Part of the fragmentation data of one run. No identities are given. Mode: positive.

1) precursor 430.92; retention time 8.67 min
226.96 / 100%, 158.97 / 81%, 373.21 / 41%, 123.08 / 36%, 429.31 / 35%, 281.90 / 34%, 210.12 / 33%, 347.26 / 33%, 163.98 / 31%, 431.22 / 30%, 431.25 / 30%, 289.73 / 29%, 160.97 / 28%, 311.30 / 28%, 431.29 / 28%, 147.12 / 27%, 351.17 / 27%, 428.32 / 26%, 295.20 / 25%, 391.26 / 25%, 411.28 / 25%, 315.15 / 23%, 172.12 / 21%, 339.22 / 21%, 158.00 / 20%, 381.06 / 19%, 372.84 / 18%, 218.20 / 18%, 431.23 / 18%, 217.89 / 17%, 313.91 / 17%, 296.90 / 16%, 388.87 / 15%, 431.06 / 13%, 426.26 / 11%, 271.55 / 10%.

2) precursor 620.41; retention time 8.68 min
620.42 / 100%, 261.12 / 50%, 215.46 / 34%, 226.96 / 33%, 314.18 / 33%, 620.50 / 31%, 285.05 / 26%, 166.59 / 26%, 376.90 / 26%, 263.13 / 25%, 551.33 / 25%, 215.06 / 25%, 279.24 / 24%, 216.14 / 24%, 165.10 / 23%, 184.08 / 23%, 595.81 / 23%, 254.15 / 23%, 221.16 / 22%, 423.22 / 22%, 557.81 / 21%, 617.48 / 21%, 437.88 / 21%, 502.79 / 21%, 546.49 / 20%, 578.23 / 20%, 289.15 / 19%, 519.81 / 19%, 580.39 / 19%, 433.22 / 19%, 530.89 / 19%, 586.66 / 19%, 618.41 / 19%, 416.87 / 18%, 620.53 / 18%, 436.56 / 18%.

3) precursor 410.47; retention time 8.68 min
410.47 / 100%, 242.29 / 13%, 344.21 / 10%, 311.33 / 9%, 370.88 / 8%, 259.92 / 8%, 140.96 / 8%, 108.09 / 8%, 345.22 / 8%, 124.04 / 7%, 162.94 / 7%, 252.64 / 7%, 410.72 / 7%, 184.20 / 7%, 221.12 / 7%, 322.92 / 7%, 380.21 / 7%, 347.27 / 6%, 215.25 / 6%, 325.26 / 6%, 337.21 / 6%, 401.43 / 6%, 359.25 / 5%, 260.02 / 4%, 381.03 / 4%, 212.92 / 4%, 296.94 / 2%, 321.23 / 2%.

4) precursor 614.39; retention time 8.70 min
138.06 / 100%, 168.07 / 92%, 204.09 / 71%, 264.27 / 63%, 186.08 / 58%, 366.14 / 51%, 521.51 / 47%, 520.51 / 44%, 502.50 / 43%, 126.05 / 41%, 522.53 / 39%, 265.28 / 23%, 470.28 / 21%, 254.14 / 20%, 139.06 / 20%, 503.50 / 19%, 254.08 / 18%, 257.17 / 18%, 258.17 / 18%, 490.51 / 18%, 250.47 / 17%, 502.83 / 17%, 139.11 / 16%, 524.37 / 16%, 144.07 / 15%, 367.16 / 15%, 96.04 / 15%, 133.09 / 15%, 504.80 / 15%, 197.23 / 15%, 169.06 / 14%, 452.25 / 14%, 207.09 / 14%, 211.21 / 14%, 141.10 / 14%, 206.09 / 14%.

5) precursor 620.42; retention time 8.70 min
620.42 / 100%, 522.89 / 27%, 123.04 / 25%, 418.88 / 24%, 573.83 / 23%, 169.20 / 23%, 612.71 / 23%, 173.10 / 22%, 422.86 / 22%, 117.05 / 21%, 593.14 / 21%, 618.35 / 21%, 479.23 / 20%, 528.24 / 20%, 412.87 / 20%, 547.53 / 20%, 239.16 / 20%, 576.43 / 19%, 507.85 / 19%, 519.10 / 18%, 618.43 / 18%, 99.04 / 18%, 321.13 / 17%, 398.89 / 17%, 546.80 / 17%, 582.79 / 17%, 617.47 / 17%, 447.36 / 16%, 555.15 / 16%, 206.42 / 16%, 293.11 / 16%, 396.87 / 16%, 398.92 / 16%, 410.16 / 16%, 617.43 / 16%, 181.08 / 15%.

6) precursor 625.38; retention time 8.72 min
264.27 / 100%, 616.36 / 90%, 502.50 / 52%, 280.43 / 46%, 422.25 / 42%, 284.29 / 39%, 226.96 / 32%, 258.26 / 32%, 621.42 / 32%, 491.50 / 31%, 524.79 / 31%, 617.90 / 31%, 256.26 / 30%, 534.84 / 29%, 275.59 / 28%, 347.07 / 28%, 617.41 / 28%, 267.15 / 27%, 440.89 / 27%, 503.51 / 27%, 622.48 / 27%, 521.54 / 26%, 447.85 / 26%, 516.80 / 26%, 282.29 / 25%, 288.91 / 25%, 366.16 / 25%, 621.92 / 25%, 623.28 / 25%, 191.13 / 25%, 199.10 / 25%, 225.11 / 25%, 421.11 / 25%, 513.87 / 25%, 622.44 / 25%, 527.79 / 24%.

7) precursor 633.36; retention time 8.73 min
633.36 / 100%, 226.95 / 82%, 362.93 / 43%, 598.90 / 43%, 598.40 / 40%, 364.60 / 22%, 187.12 / 21%, 630.89 / 21%, 450.80 / 21%, 220.94 / 18%, 431.30 / 18%, 362.97 / 18%, 600.39 / 18%, 366.14 / 17%, 597.14 / 16%, 599.56 / 16%, 159.97 / 16%, 235.13 / 16%, 542.27 / 16%, 147.10 / 15%, 295.15 / 15%, 312.92 / 15%, 369.77 / 15%, 367.15 / 15%, 458.80 / 15%, 500.85 / 15%, 451.28 / 14%, 542.31 / 14%, 430.91 / 13%, 168.06 / 13%, 631.08 / 12%, 264.27 / 12%, 565.83 / 12%, 107.09 / 12%, 355.26 / 12%, 633.56 / 12%.

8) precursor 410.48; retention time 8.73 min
410.48 / 100%, 203.00 / 17%, 265.27 / 17%, 353.88 / 15%, 339.39 / 15%, 156.18 / 15%, 119.09 / 14%, 365.17 / 14%, 377.33 / 12%, 352.87 / 12%, 371.17 / 12%, 270.32 / 11%, 184.07 / 9%, 391.56 / 8%, 344.15 / 7%, 296.88 / 7%, 407.09 / 7%, 393.42 / 5%, 209.67 / 2%, 403.44 / 2%.

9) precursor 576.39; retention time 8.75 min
576.39 / 100%, 226.95 / 24%, 166.09 / 17%, 564.69 / 17%, 576.59 / 17%, 267.11 / 16%, 576.53 / 14%, 288.93 / 13%, 482.84 / 13%, 501.98 / 13%, 254.15 / 13%, 239.15 / 12%, 459.84 / 11%, 432.22 / 11%, 177.11 / 11%, 370.88 / 11%, 385.18 / 11%, 200.95 / 11%, 439.15 / 10%, 440.15 / 10%, 324.88 / 10%, 415.87 / 10%, 273.12 / 9%, 460.87 / 9%, 504.31 / 9%, 276.92 / 9%, 558.76 / 9%, 229.08 / 9%, 340.23 / 9%, 380.94 / 9%, 533.24 / 8%, 415.20 / 8%, 427.58 / 8%, 496.83 / 8%, 429.29 / 8%, 573.31 / 8%.

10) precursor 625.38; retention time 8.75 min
264.28 / 100%, 458.84 / 34%, 617.88 / 29%, 625.36 / 27%, 183.13 / 26%, 616.88 / 26%, 212.15 / 25%, 534.87 / 24%, 381.23 / 24%, 533.92 / 24%, 538.52 / 23%, 345.20 / 23%, 616.35 / 23%, 158.97 / 22%, 520.52 / 21%, 546.76 / 21%, 177.12 / 21%, 265.27 / 21%, 226.95 / 20%, 622.06 / 20%, 486.83 / 19%, 502.49 / 19%, 216.92 / 19%, 234.17 / 19%, 341.15 / 19%, 416.90 / 19%, 623.30 / 19%, 217.02 / 18%, 444.88 / 18%, 492.91 / 18%, 497.25 / 18%, 504.52 / 18%, 489.03 / 18%, 305.12 / 17%, 521.49 / 17%, 221.12 / 17%.

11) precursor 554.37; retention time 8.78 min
554.38 / 100%, 352.90 / 13%, 133.08 / 12%, 469.26 / 11%, 460.84 / 11%, 209.08 / 10%, 226.96 / 10%, 508.01 / 10%, 177.11 / 9%, 381.30 / 9%, 336.23 / 9%, 268.31 / 9%, 554.58 / 9%, 380.79 / 8%, 487.14 / 8%, 552.36 / 8%, 485.32 / 8%, 540.80 / 8%, 265.97 / 8%, 472.79 / 7%, 554.25 / 7%, 346.94 / 7%, 551.64 / 7%, 371.78 / 7%, 434.90 / 7%, 365.31 / 6%, 507.27 / 6%, 552.50 / 6%, 216.93 / 5%, 491.43 / 4%, 550.92 / 4%, 554.72 / 4%, 495.25 / 3%.

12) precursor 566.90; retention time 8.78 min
226.95 / 100%, 362.94 / 65%, 458.85 / 60%, 227.95 / 36%, 315.89 / 35%, 462.28 / 33%, 209.08 / 31%, 532.56 / 31%, 225.14 / 29%, 228.95 / 29%, 253.15 / 29%, 416.84 / 28%, 532.86 / 28%, 224.98 / 27%, 381.30 / 27%, 532.36 / 27%, 457.90 / 25%, 264.27 / 24%, 158.97 / 24%, 546.85 / 24%, 269.94 / 23%, 484.87 / 23%, 565.37 / 23%, 365.30 / 23%, 316.89 / 22%, 322.87 / 22%, 294.95 / 21%, 564.32 / 21%, 497.24 / 21%, 434.16 / 20%, 363.89 / 20%, 376.21 / 20%, 460.81 / 20%, 335.18 / 18%, 450.82 / 18%, 293.90 / 16%.

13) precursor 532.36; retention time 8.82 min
532.37 / 100%, 330.91 / 23%, 387.29 / 16%, 188.11 / 15%, 232.13 / 15%, 144.08 / 14%, 287.08 / 14%, 151.10 / 14%, 220.93 / 14%, 370.27 / 13%, 258.91 / 13%, 327.95 / 12%, 330.71 / 12%, 530.45 / 11%, 186.10 / 11%, 457.32 / 11%, 530.05 / 10%, 332.88 / 10%, 380.29 / 10%, 441.80 / 10%, 128.95 / 10%, 264.28 / 10%, 262.93 / 9%, 478.05 / 9%, 316.89 / 9%, 329.24 / 9%, 405.20 / 9%, 532.01 / 9%, 532.74 / 8%, 265.97 / 8%, 260.74 / 8%, 303.16 / 7%, 466.32 / 7%, 527.22 / 7%, 532.69 / 7%, 263.10 / 7%.

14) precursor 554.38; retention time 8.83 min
554.38 / 100%, 423.20 / 52%, 518.35 / 47%, 205.11 / 46%, 362.88 / 46%, 373.76 / 43%, 425.95 / 42%, 255.16 / 41%, 503.19 / 41%, 200.96 / 40%, 372.27 / 40%, 344.85 / 39%, 221.13 / 38%, 349.24 / 38%, 357.15 / 36%, 374.89 / 36%, 438.87 / 36%, 466.87 / 36%, 302.90 / 35%, 532.00 / 35%, 226.98 / 33%, 288.93 / 33%, 312.29 / 31%, 554.55 / 31%, 216.92 / 30%, 222.18 / 28%, 371.69 / 28%, 384.27 / 27%, 197.99 / 26%, 347.30 / 25%, 423.24 / 24%, 243.94 / 21%, 554.20 / 19%, 352.90 / 18%, 552.38 / 18%, 352.12 / 17%.

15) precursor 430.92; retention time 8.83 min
158.96 / 100%, 429.32 / 71%, 373.37 / 70%, 226.96 / 70%, 322.87 / 43%, 373.40 / 42%, 372.36 / 42%, 339.21 / 39%, 429.11 / 39%, 184.08 / 39%, 309.28 / 39%, 159.97 / 38%, 361.22 / 38%, 300.88 / 32%, 177.12 / 31%, 312.30 / 30%, 401.29 / 28%, 141.96 / 27%, 340.23 / 27%, 261.11 / 26%, 360.26 / 26%, 428.95 / 17%, 228.74 / 16%, 312.11 / 14%, 311.29 / 13%, 374.37 / 9%.

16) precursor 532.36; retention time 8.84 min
532.36 / 100%, 465.21 / 21%, 262.93 / 20%, 380.28 / 18%, 109.58 / 17%, 395.73 / 17%, 466.32 / 17%, 529.43 / 15%, 371.79 / 15%, 188.61 / 15%, 264.27 / 14%, 329.03 / 14%, 371.26 / 14%, 371.76 / 13%, 397.24 / 13%, 447.41 / 13%, 466.15 / 13%, 532.10 / 13%, 208.95 / 13%, 270.98 / 13%, 394.90 / 13%, 240.23 / 13%, 380.78 / 13%, 383.85 / 13%, 158.96 / 13%, 188.11 / 12%, 329.24 / 12%, 510.16 / 12%, 530.47 / 12%, 367.33 / 12%, 496.33 / 12%, 529.38 / 12%, 140.96 / 11%, 483.29 / 11%, 292.91 / 11%, 521.86 / 11%.

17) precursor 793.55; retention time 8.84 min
725.56 / 100%, 726.57 / 45%, 666.49 / 42%, 184.07 / 36%, 605.54 / 31%, 542.49 / 26%, 133.09 / 19%, 502.88 / 17%, 503.61 / 17%, 613.43 / 17%, 522.61 / 17%, 151.08 / 17%, 386.73 / 17%, 185.08 / 16%, 161.12 / 15%, 667.55 / 15%, 215.15 / 14%, 789.65 / 14%, 695.53 / 14%, 191.12 / 13%, 513.33 / 13%, 606.55 / 13%, 149.14 / 12%, 381.31 / 12%, 325.86 / 12%, 451.32 / 12%, 666.59 / 12%, 667.50 / 12%, 563.24 / 12%, 727.58 / 12%, 644.78 / 11%, 692.99 / 11%, 791.63 / 11%, 419.02 / 11%, 627.76 / 11%, 398.90 / 11%.

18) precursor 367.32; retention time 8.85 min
342.24 / 100%, 359.26 / 86%, 165.02 / 85%, 341.24 / 78%, 307.15 / 70%, 323.24 / 70%, 324.33 / 69%, 240.18 / 68%, 309.13 / 66%, 106.01 / 54%, 324.22 / 53%, 325.18 / 51%, 359.22 / 41%, 361.26 / 37%, 364.25 / 37%, 301.88 / 34%, 143.72 / 23%, 61.12 / 7%.

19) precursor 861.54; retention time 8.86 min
184.07 / 100%, 725.57 / 94%, 518.50 / 64%, 522.60 / 59%, 726.57 / 58%, 666.50 / 43%, 185.07 / 36%, 197.13 / 36%, 519.50 / 35%, 798.49 / 33%, 123.04 / 32%, 135.00 / 31%, 667.49 / 31%, 133.10 / 30%, 676.89 / 30%, 726.89 / 30%, 565.81 / 30%, 638.82 / 30%, 819.50 / 30%, 857.74 / 30%, 186.08 / 28%, 643.53 / 28%, 814.52 / 28%, 465.22 / 28%, 501.49 / 28%, 680.56 / 28%, 793.59 / 28%, 200.95 / 27%, 441.94 / 27%, 698.28 / 27%, 844.61 / 27%, 512.82 / 27%, 185.09 / 26%, 727.60 / 26%, 857.41 / 26%, 158.97 / 25%.

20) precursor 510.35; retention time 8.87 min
510.35 / 100%, 510.57 / 39%, 371.26 / 23%, 510.27 / 13%, 346.55 / 13%, 510.51 / 11%, 380.27 / 11%, 204.14 / 10%, 135.00 / 10%, 430.84 / 10%, 463.13 / 10%, 376.89 / 10%, 507.80 / 10%, 431.22 / 9%, 138.07 / 9%, 329.27 / 9%, 465.25 / 9%, 166.09 / 8%, 347.89 / 8%, 255.11 / 8%, 429.19 / 8%, 510.73 / 8%, 508.25 / 8%, 508.59 / 8%, 349.34 / 7%, 371.16 / 7%, 398.25 / 7%, 372.17 / 7%, 285.28 / 7%, 450.83 / 7%, 508.32 / 7%, 510.12 / 7%, 217.07 / 7%, 329.24 / 6%, 507.33 / 5%, 265.16 / 5%.

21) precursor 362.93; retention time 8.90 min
363.26 / 100%, 158.97 / 97%, 226.95 / 69%, 300.89 / 46%, 278.92 / 45%, 323.72 / 45%, 359.25 / 43%, 361.17 / 43%, 271.15 / 41%, 147.00 / 40%, 363.18 / 37%, 90.98 / 36%, 341.25 / 36%, 361.28 / 36%, 278.90 / 35%, 323.22 / 34%, 322.25 / 33%, 297.16 / 32%, 179.00 / 31%, 232.07 / 31%, 345.25 / 31%, 182.95 / 31%, 160.97 / 30%, 159.97 / 29%, 361.24 / 26%, 334.86 / 24%, 182.36 / 5%.

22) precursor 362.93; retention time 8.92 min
158.96 / 100%, 226.96 / 46%, 159.97 / 29%, 263.16 / 28%, 363.26 / 27%, 363.12 / 23%, 184.08 / 21%, 363.18 / 21%, 320.90 / 20%, 215.13 / 20%, 304.21 / 19%, 278.90 / 18%, 359.24 / 18%, 110.09 / 18%, 300.88 / 18%, 361.24 / 16%, 294.94 / 16%, 296.87 / 16%, 203.07 / 8%.

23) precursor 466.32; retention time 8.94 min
466.33 / 100%, 262.93 / 47%, 311.19 / 23%, 144.08 / 22%, 466.38 / 22%, 327.08 / 21%, 240.92 / 19%, 265.96 / 19%, 329.24 / 19%, 464.35 / 19%, 322.87 / 17%, 131.99 / 16%, 194.93 / 16%, 107.97 / 16%, 331.93 / 14%, 398.24 / 14%, 382.84 / 12%, 425.37 / 12%, 351.90 / 12%, 339.21 / 10%, 423.32 / 10%, 466.50 / 6%, 338.91 / 6%, 466.27 / 3%, 81.44 / 2%.

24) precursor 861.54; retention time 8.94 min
725.56 / 100%, 726.57 / 42%, 184.07 / 40%, 666.50 / 33%, 794.58 / 30%, 502.51 / 24%, 727.59 / 24%, 726.63 / 24%, 191.13 / 23%, 842.60 / 22%, 166.09 / 21%, 743.70 / 21%, 451.34 / 20%, 673.33 / 20%, 158.97 / 19%, 254.30 / 19%, 518.48 / 19%, 585.27 / 19%, 131.07 / 19%, 519.49 / 19%, 799.45 / 19%, 309.20 / 19%, 226.98 / 18%, 186.08 / 18%, 216.93 / 18%, 447.21 / 18%, 704.46 / 18%, 717.34 / 18%, 650.24 / 17%, 667.49 / 17%, 226.95 / 17%, 840.70 / 17%, 763.21 / 16%, 773.53 / 16%, 859.66 / 16%, 698.76 / 16%.

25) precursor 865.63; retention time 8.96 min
865.62 / 100%, 725.57 / 72%, 726.57 / 40%, 321.21 / 32%, 187.78 / 29%, 501.49 / 26%, 727.58 / 25%, 330.24 / 24%, 798.64 / 24%, 464.27 / 23%, 635.84 / 23%, 103.07 / 20%, 177.11 / 20%, 661.84 / 20%, 299.21 / 20%, 381.25 / 20%, 558.81 / 19%, 665.54 / 19%, 795.64 / 19%, 667.49 / 19%, 697.82 / 19%, 766.13 / 18%, 127.07 / 18%, 243.11 / 18%, 420.82 / 18%, 795.59 / 18%, 106.95 / 17%, 419.26 / 17%, 503.86 / 17%, 200.96 / 17%, 638.78 / 17%, 440.89 / 16%, 527.18 / 16%, 668.84 / 16%, 523.61 / 16%, 606.76 / 16%.

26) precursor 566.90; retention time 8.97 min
158.97 / 100%, 226.95 / 88%, 336.73 / 40%, 322.89 / 33%, 227.96 / 31%, 151.08 / 30%, 228.96 / 29%, 263.17 / 29%, 501.80 / 28%, 327.27 / 27%, 361.18 / 25%, 173.08 / 24%, 288.92 / 24%, 323.87 / 23%, 162.94 / 23%, 158.06 / 21%, 371.17 / 20%, 301.88 / 20%, 210.11 / 19%, 233.11 / 19%, 533.33 / 19%, 390.88 / 18%, 481.44 / 18%, 566.64 / 18%, 565.13 / 17%, 506.38 / 16%, 368.88 / 15%, 455.25 / 13%, 456.88 / 13%, 228.91 / 12%, 228.45 / 8%, 227.58 / 7%, 444.06 / 7%, 227.07 / 6%, 169.76 / 3%.

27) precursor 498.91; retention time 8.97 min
226.96 / 100%, 158.96 / 51%, 371.78 / 37%, 466.82 / 34%, 197.12 / 32%, 240.92 / 32%, 366.92 / 29%, 296.02 / 27%, 195.10 / 27%, 364.20 / 26%, 224.92 / 25%, 498.51 / 25%, 369.19 / 24%, 151.08 / 21%, 499.25 / 21%, 140.96 / 20%, 210.98 / 19%, 307.17 / 19%, 403.85 / 19%, 499.29 / 18%, 322.87 / 18%, 497.29 / 18%, 459.13 / 17%, 497.24 / 17%, 430.34 / 15%, 368.23 / 15%, 325.85 / 13%, 498.94 / 13%, 300.88 / 12%, 455.33 / 12%, 380.27 / 12%, 498.85 / 11%, 462.69 / 7%, 159.04 / 6%, 227.54 / 5%.

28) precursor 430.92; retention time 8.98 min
158.97 / 100%, 264.92 / 29%, 300.89 / 29%, 226.95 / 26%, 278.82 / 25%, 429.32 / 23%, 317.06 / 23%, 318.82 / 23%, 283.88 / 18%, 431.24 / 17%, 264.28 / 14%, 136.07 / 11%, 371.07 / 11%, 117.31 / 10%, 91.28 / 10%, 123.48 / 9%.

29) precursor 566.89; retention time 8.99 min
226.95 / 100%, 158.96 / 37%, 294.14 / 25%, 499.29 / 25%, 125.14 / 20%, 143.09 / 20%, 363.20 / 18%, 367.70 / 18%, 437.23 / 17%, 301.14 / 16%, 273.14 / 15%, 210.02 / 14%, 563.36 / 14%, 254.29 / 14%, 507.20 / 14%, 175.09 / 13%, 550.51 / 13%, 303.88 / 12%, 408.33 / 11%, 565.37 / 10%, 392.88 / 10%, 505.76 / 10%, 542.47 / 10%, 454.83 / 9%, 135.08 / 6%, 219.08 / 6%, 565.33 / 5%, 129.07 / 5%, 565.30 / 3%.

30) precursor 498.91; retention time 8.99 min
158.97 / 100%, 226.95 / 31%, 496.30 / 21%, 125.06 / 16%, 322.89 / 16%, 400.27 / 16%, 90.98 / 15%, 125.00 / 13%, 357.27 / 13%, 160.97 / 13%, 268.06 / 13%, 355.11 / 12%, 227.96 / 12%, 322.87 / 12%, 496.82 / 12%, 140.95 / 11%, 282.88 / 11%, 264.29 / 10%, 341.25 / 10%, 151.12 / 9%, 344.86 / 9%, 478.48 / 9%, 379.28 / 8%, 260.14 / 8%, 411.24 / 8%, 347.89 / 8%, 323.14 / 7%, 459.00 / 6%, 323.87 / 6%, 497.36 / 6%, 342.88 / 5%, 420.82 / 4%.

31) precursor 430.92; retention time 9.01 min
158.97 / 100%, 65.07 / 35%, 226.95 / 33%, 140.53 / 29%, 285.17 / 29%, 311.29 / 27%, 176.99 / 26%, 405.16 / 26%, 90.97 / 25%, 268.91 / 23%, 361.15 / 22%, 278.90 / 22%, 407.22 / 22%, 389.29 / 19%, 372.37 / 17%, 180.00 / 16%, 312.30 / 15%, 416.29 / 14%, 333.82 / 12%, 163.04 / 5%.

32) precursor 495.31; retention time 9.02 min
495.30 / 100%, 158.96 / 11%, 254.11 / 7%, 493.79 / 6%, 184.07 / 6%, 273.10 / 6%, 352.88 / 6%, 495.37 / 6%, 155.10 / 5%, 282.31 / 5%, 309.31 / 5%, 493.29 / 5%, 123.11 / 5%, 383.21 / 5%, 495.24 / 5%, 161.12 / 5%, 193.09 / 5%, 249.15 / 5%, 151.12 / 4%, 495.64 / 4%, 207.10 / 4%, 208.94 / 4%, 495.56 / 4%, 172.12 / 4%, 348.90 / 4%, 226.96 / 4%, 263.05 / 4%, 386.84 / 4%, 381.80 / 3%, 361.86 / 3%, 401.85 / 2%, 471.40 / 2%, 491.67 / 2%, 494.91 / 2%, 251.73 / 2%, 73.47 / 2%.

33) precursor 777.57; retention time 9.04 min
777.58 / 100%, 184.07 / 56%, 385.29 / 43%, 226.95 / 37%, 390.33 / 33%, 135.00 / 30%, 365.13 / 28%, 666.50 / 28%, 393.30 / 27%, 184.10 / 26%, 185.08 / 26%, 205.14 / 25%, 416.27 / 25%, 696.82 / 25%, 338.32 / 24%, 158.09 / 24%, 434.90 / 24%, 392.28 / 23%, 477.30 / 23%, 437.35 / 22%, 461.19 / 22%, 657.15 / 22%, 189.14 / 22%, 351.20 / 22%, 506.42 / 22%, 732.51 / 22%, 473.31 / 21%, 634.35 / 21%, 365.25 / 21%, 465.24 / 21%, 667.50 / 21%, 349.26 / 20%, 265.98 / 20%, 362.94 / 20%, 390.30 / 20%, 716.81 / 20%.

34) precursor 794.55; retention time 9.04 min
725.56 / 100%, 726.56 / 73%, 666.49 / 58%, 226.95 / 48%, 667.49 / 44%, 794.57 / 28%, 735.55 / 22%, 727.57 / 21%, 542.50 / 20%, 794.61 / 20%, 735.51 / 19%, 383.90 / 16%, 184.07 / 15%, 234.17 / 15%, 107.08 / 15%, 669.49 / 14%, 129.09 / 13%, 409.41 / 13%, 413.27 / 13%, 186.08 / 13%, 792.61 / 13%, 185.07 / 12%, 565.83 / 12%, 566.86 / 12%, 239.15 / 12%, 668.90 / 12%, 645.79 / 12%, 723.47 / 12%, 131.07 / 12%, 200.95 / 12%, 654.57 / 12%, 471.24 / 11%, 158.96 / 11%, 501.20 / 10%, 639.76 / 10%, 659.02 / 10%.

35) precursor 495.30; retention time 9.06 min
495.30 / 100%, 158.97 / 43%, 366.88 / 19%, 288.93 / 17%, 226.96 / 17%, 243.92 / 17%, 220.94 / 15%, 171.10 / 13%, 242.92 / 13%, 384.83 / 13%, 290.93 / 13%, 422.82 / 13%, 193.08 / 11%, 263.19 / 11%, 477.50 / 9%, 261.25 / 8%, 240.92 / 7%, 407.75 / 6%, 261.28 / 6%.

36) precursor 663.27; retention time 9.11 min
660.27 / 100%, 621.32 / 67%, 316.20 / 62%, 637.38 / 59%, 193.09 / 56%, 134.09 / 55%, 397.21 / 55%, 661.27 / 55%, 226.97 / 54%, 516.82 / 52%, 280.13 / 51%, 304.25 / 51%, 457.27 / 51%, 509.82 / 50%, 89.06 / 50%, 218.93 / 48%, 359.72 / 45%, 560.30 / 45%, 101.06 / 44%, 484.93 / 44%, 642.32 / 44%, 335.18 / 43%, 376.88 / 43%, 444.88 / 43%, 565.25 / 43%, 661.44 / 43%, 231.10 / 42%, 380.95 / 41%, 395.17 / 41%, 460.94 / 41%, 477.78 / 41%, 133.28 / 40%, 571.41 / 40%, 605.46 / 39%, 663.28 / 39%, 335.14 / 38%.

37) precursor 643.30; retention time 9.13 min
643.30 / 100%, 90.97 / 40%, 393.27 / 39%, 200.95 / 38%, 197.12 / 37%, 623.38 / 36%, 301.22 / 35%, 339.87 / 35%, 404.92 / 34%, 439.16 / 34%, 218.95 / 32%, 243.94 / 31%, 304.90 / 30%, 306.17 / 30%, 393.90 / 30%, 641.35 / 30%, 289.17 / 29%, 308.89 / 28%, 482.83 / 28%, 145.13 / 27%, 226.95 / 27%, 307.20 / 27%, 377.91 / 27%, 380.87 / 27%, 305.10 / 27%, 361.33 / 27%, 541.38 / 27%, 306.24 / 26%, 395.88 / 26%, 500.81 / 26%, 266.88 / 25%, 415.87 / 25%, 586.90 / 25%, 286.31 / 24%, 305.25 / 24%, 643.53 / 24%.

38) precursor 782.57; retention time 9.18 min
782.58 / 100%, 184.08 / 91%, 723.50 / 50%, 724.50 / 37%, 599.51 / 34%, 106.96 / 34%, 146.99 / 31%, 600.50 / 31%, 427.27 / 29%, 615.76 / 29%, 351.19 / 28%, 417.38 / 28%, 308.91 / 27%, 310.92 / 27%, 448.35 / 27%, 338.28 / 27%, 444.87 / 27%, 509.09 / 27%, 600.54 / 27%, 492.90 / 27%, 602.86 / 27%, 127.15 / 26%, 597.44 / 26%, 128.87 / 25%, 482.86 / 25%, 584.94 / 25%, 164.99 / 24%, 226.96 / 24%, 516.84 / 24%, 642.62 / 24%, 511.56 / 23%, 577.55 / 23%, 752.52 / 23%, 175.10 / 23%, 443.26 / 23%, 779.41 / 23%.

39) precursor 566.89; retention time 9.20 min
226.95 / 100%, 158.96 / 32%, 161.02 / 20%, 140.96 / 19%, 362.86 / 18%, 301.89 / 16%, 503.32 / 15%, 564.38 / 15%, 277.20 / 14%, 298.03 / 14%, 334.89 / 14%, 530.31 / 14%, 231.43 / 14%, 233.13 / 13%, 440.79 / 13%, 90.98 / 12%, 436.85 / 12%, 230.93 / 12%, 262.16 / 11%, 390.86 / 11%, 473.91 / 11%, 155.10 / 11%, 375.20 / 11%, 232.13 / 10%, 294.93 / 10%, 564.64 / 10%, 265.28 / 10%, 266.22 / 10%, 386.77 / 10%, 222.91 / 9%, 227.95 / 9%, 229.28 / 9%, 227.41 / 9%, 338.84 / 9%, 347.16 / 8%, 529.27 / 8%.

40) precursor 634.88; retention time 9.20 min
226.95 / 100%, 158.96 / 45%, 158.10 / 17%, 390.85 / 17%, 402.84 / 14%, 159.97 / 14%, 522.80 / 14%, 161.01 / 13%, 278.90 / 13%, 294.94 / 13%, 449.34 / 12%, 213.11 / 12%, 195.11 / 11%, 264.26 / 11%, 298.02 / 11%, 634.52 / 11%, 239.16 / 11%, 336.06 / 11%, 362.92 / 11%, 140.96 / 10%, 621.53 / 9%, 228.96 / 9%, 465.83 / 9%, 57.23 / 8%, 432.70 / 8%, 567.46 / 8%, 599.44 / 8%, 438.52 / 8%, 227.96 / 8%, 505.77 / 8%, 434.90 / 7%, 277.23 / 7%, 431.47 / 7%, 528.79 / 7%, 432.79 / 6%, 191.12 / 6%.

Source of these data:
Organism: Homo sapiens
Mass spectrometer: maXis
Preparation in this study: Mucus samples analysed by UPLC-MS/MS on a maXis QTOF instrument.
Study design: Mucus samples from cystic fibrosis patients (paired lung and sinus), non-CF sinusitis patients and healthy controls were profiled by LC-MS/MS. The design allows comparing sample site (lung vs sinus) within patients.
Material: sinus mucus
Study: CF sinusitis samples
MassIVE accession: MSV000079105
